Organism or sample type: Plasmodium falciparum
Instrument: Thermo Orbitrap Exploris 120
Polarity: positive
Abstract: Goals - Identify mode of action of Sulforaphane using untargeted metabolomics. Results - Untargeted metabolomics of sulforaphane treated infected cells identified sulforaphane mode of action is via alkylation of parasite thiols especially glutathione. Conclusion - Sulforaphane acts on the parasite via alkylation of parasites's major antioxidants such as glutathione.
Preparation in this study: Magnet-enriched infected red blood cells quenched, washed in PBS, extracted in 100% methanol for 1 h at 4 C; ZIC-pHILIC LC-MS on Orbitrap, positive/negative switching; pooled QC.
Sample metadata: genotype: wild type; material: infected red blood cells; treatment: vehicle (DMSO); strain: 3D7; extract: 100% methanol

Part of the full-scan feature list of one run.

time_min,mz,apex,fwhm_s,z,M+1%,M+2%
2.82,651.634,1.1e6,12,-,-,-
2.82,729.457,1.1e6,5,-,-,-
2.82,758.352,1.0e6,7,-,-,-
2.82,769.107,9.6e5,5,-,-,-
2.84,628.399,2.3e6,21,-,-,-
2.84,739.576,1.9e6,14,-,-,-
2.84,203.081,1.3e6,49,-,-,-
2.84,768.982,1.1e6,7,-,-,-
2.84,788.496,9.1e5,9,-,-,-
2.84,644.681,8.6e5,16,-,-,-
2.85,685.989,2.5e6,13,-,-,-
2.85,675.926,2.5e6,15,-,-,-
2.85,631.900,2.2e6,5,-,-,-
2.85,652.503,2.2e6,8,-,-,-
2.85,612.389,1.7e6,7,-,-,-
2.85,650.213,1.7e6,16,-,-,-
2.85,715.340,9.7e5,10,-,-,-
2.85,741.466,7.7e5,6,-,-,-
2.87,640.314,2.0e6,24,-,-,-
2.87,689.735,1.5e6,8,-,-,-
2.87,777.610,8.7e5,6,-,-,-
2.87,836.544,7.4e5,12,-,-,-
2.87,816.647,7.2e5,5,-,-,-
2.88,676.528,1.6e6,6,-,-,-
2.88,668.331,1.5e6,17,-,-,-
2.88,636.221,1.5e6,12,-,-,-
2.88,656.233,1.2e6,11,-,-,-
2.88,651.301,1.0e6,15,-,-,-
2.88,761.517,9.7e5,18,-,-,-
2.90,693.537,1.8e6,9,-,-,-
2.90,698.440,1.3e6,12,-,-,-
2.90,648.228,9.5e5,6,-,-,-
2.90,758.534,9.5e5,11,-,-,-
2.91,663.420,1.5e6,6,-,-,-
2.91,706.845,1.3e6,5,-,-,-
2.91,707.045,1.0e6,7,-,-,-
2.93,742.574,1.8e6,85,-,-,-
2.93,636.313,1.7e6,10,-,-,-
2.93,754.029,1.4e6,7,-,-,-
2.93,846.152,1.3e6,5,-,-,-
2.93,90.067,9.4e5,82,-,-,-
2.93,695.773,8.0e5,10,-,-,-
2.93,603.535,7.6e5,5,-,-,-
2.95,698.040,1.3e6,8,-,-,-
2.95,291.253,1.3e6,25,-,-,-
2.96,760.656,1.4e6,35,-,-,-
2.96,689.135,1.4e6,10,-,-,-
2.96,702.563,1.3e6,55,-,-,-
2.96,668.604,1.3e6,13,-,-,-
2.96,715.851,1.0e6,5,-,-,-
2.96,760.488,9.4e5,13,-,-,-
2.96,754.141,8.9e5,11,-,-,-
2.98,308.280,1.5e6,26,-,-,-
2.98,645.710,1.2e6,6,-,-,-
2.98,709.890,8.3e5,7,-,-,-
2.98,729.527,8.2e5,24,-,-,-
2.98,364.342,6.7e5,10,-,-,-
2.98,190.148,5.9e5,13,-,-,-
2.99,702.643,2.1e6,5,-,-,-
2.99,660.508,1.3e6,12,-,-,-
2.99,652.412,1.2e6,15,-,-,-
2.99,692.061,9.7e5,6,-,-,-
3.01,760.513,1.4e6,86,-,-,-
3.01,660.235,8.0e5,13,-,-,-
3.02,695.215,1.8e6,8,-,-,-
3.02,711.548,1.6e6,4,-,-,-
3.02,623.195,1.3e6,9,-,-,-
3.02,652.503,8.7e5,9,-,-,-
3.02,794.607,6.2e5,25,-,-,-
3.04,689.560,2.1e6,52,-,-,-
3.04,676.094,1.8e6,5,-,-,-
3.04,666.087,1.4e6,8,-,-,-
3.04,685.878,1.1e6,10,-,-,-
3.04,761.647,9.7e5,13,-,-,-
3.04,648.684,9.1e5,22,-,-,-
3.05,731.578,1.8e6,84,-,-,-
3.05,648.319,1.4e6,5,-,-,-
3.05,719.577,9.0e5,6,-,-,-
3.05,662.572,9.0e5,10,-,-,-
3.05,711.348,8.8e5,9,-,-,-
3.05,725.082,6.4e5,5,-,-,-
3.05,646.520,6.4e5,6,-,-,-
3.07,798.601,2.2e6,105,-,-,-
3.07,82.953,1.7e6,92,-,-,-
3.07,648.228,1.3e6,7,-,-,-
3.07,644.225,1.2e6,5,-,-,-
3.07,627.597,1.1e6,12,-,-,-
3.07,704.998,1.1e6,6,-,-,-
3.07,684.341,8.6e5,5,-,-,-
3.07,791.496,6.0e5,6,-,-,-
3.08,652.594,1.4e6,6,-,-,-
3.08,700.442,7.8e5,15,-,-,-
3.08,685.203,6.4e5,9,-,-,-
3.08,84.844,5.7e5,98,-,-,-
3.08,645.007,5.6e5,5,-,-,-
3.10,693.636,1.4e6,6,-,-,-
3.10,78.176,1.3e6,64,-,-,-
3.10,760.682,8.8e5,23,-,-,-
3.10,729.792,8.8e5,7,-,-,-
3.10,268.212,5.1e5,11,-,-,-
